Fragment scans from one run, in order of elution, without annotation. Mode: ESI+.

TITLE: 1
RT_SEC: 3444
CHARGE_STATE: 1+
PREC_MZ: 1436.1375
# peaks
719.767 | 999;
718.827 | 891;
720.742 | 175;
733.813 | 139;
732.800 | 115;
902.848 | 79;
901.822 | 60;
1378.285 | 37;
734.809 | 24
$$$$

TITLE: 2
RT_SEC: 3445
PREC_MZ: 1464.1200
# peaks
745.853 | 999;
719.779 | 994;
718.759 | 963;
746.778 | 893;
720.792 | 441;
744.709 | 421;
902.868 | 345;
901.870 | 315;
1405.253 | 177;
758.889 | 166
$$$$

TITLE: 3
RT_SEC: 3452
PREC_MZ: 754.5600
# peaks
390.308 | 999;
391.311 | 727;
389.305 | 514;
184.073 | 230;
365.264 | 172;
364.261 | 136;
366.267 | 73;
267.288 | 62;
266.284 | 61;
95.085 | 33
$$$$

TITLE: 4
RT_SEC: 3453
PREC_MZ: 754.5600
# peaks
365.306 | 999;
364.280 | 819;
390.358 | 506;
736.670 | 487;
366.299 | 466;
391.331 | 414;
389.332 | 220;
613.685 | 102;
184.017 | 90;
735.686 | 71
$$$$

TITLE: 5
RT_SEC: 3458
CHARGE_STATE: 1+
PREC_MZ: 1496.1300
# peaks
720.745 | 999;
776.842 | 872;
775.847 | 752;
719.872 | 743;
777.902 | 564;
761.757 | 529;
762.720 | 474;
721.803 | 463;
735.723 | 435;
718.693 | 307
$$$$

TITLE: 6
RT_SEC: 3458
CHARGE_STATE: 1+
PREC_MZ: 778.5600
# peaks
393.334 | 999;
392.346 | 746;
394.342 | 468;
760.708 | 423;
386.331 | 361;
390.327 | 224;
387.318 | 215;
385.316 | 199;
759.708 | 137;
389.341 | 117
$$$$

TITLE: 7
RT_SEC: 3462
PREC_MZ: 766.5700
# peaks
707.638 | 999;
184.043 | 340;
625.703 | 165;
526.475 | 36;
708.288 | 27;
583.681 | 25
$$$$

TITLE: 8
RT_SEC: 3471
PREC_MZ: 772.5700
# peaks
184.073 | 999;
631.557 | 211;
185.077 | 145;
630.553 | 39;
186.077 | 25;
125.000 | 22;
198.089 | 21
$$$$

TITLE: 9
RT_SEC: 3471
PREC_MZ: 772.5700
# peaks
631.691 | 999;
184.006 | 517;
630.773 | 177;
629.710 | 99;
185.013 | 93;
505.550 | 38;
750.902 | 29;
754.687 | 27;
186.022 | 24;
729.678 | 21
$$$$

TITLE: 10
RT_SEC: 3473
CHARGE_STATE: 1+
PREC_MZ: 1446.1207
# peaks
744.729 | 999;
745.734 | 877;
770.707 | 176;
629.610 | 168;
604.698 | 167;
603.651 | 161;
630.762 | 160;
771.719 | 105;
927.861 | 88;
703.739 | 66
$$$$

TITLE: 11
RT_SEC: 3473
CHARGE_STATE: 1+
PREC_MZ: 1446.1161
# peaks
744.701 | 999;
603.746 | 178;
629.662 | 122;
770.726 | 93;
702.793 | 55;
992.981 | 23
$$$$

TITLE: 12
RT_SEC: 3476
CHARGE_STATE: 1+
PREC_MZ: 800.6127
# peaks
184.034 | 999;
756.670 | 175;
757.686 | 111;
658.670 | 36;
185.006 | 34;
659.695 | 28;
676.693 | 21
$$$$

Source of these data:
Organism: Papio anubis
Mass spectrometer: LTQ Orbitrap Velos (Thermo Scientific)
Material: fetal cardiac tissue
Data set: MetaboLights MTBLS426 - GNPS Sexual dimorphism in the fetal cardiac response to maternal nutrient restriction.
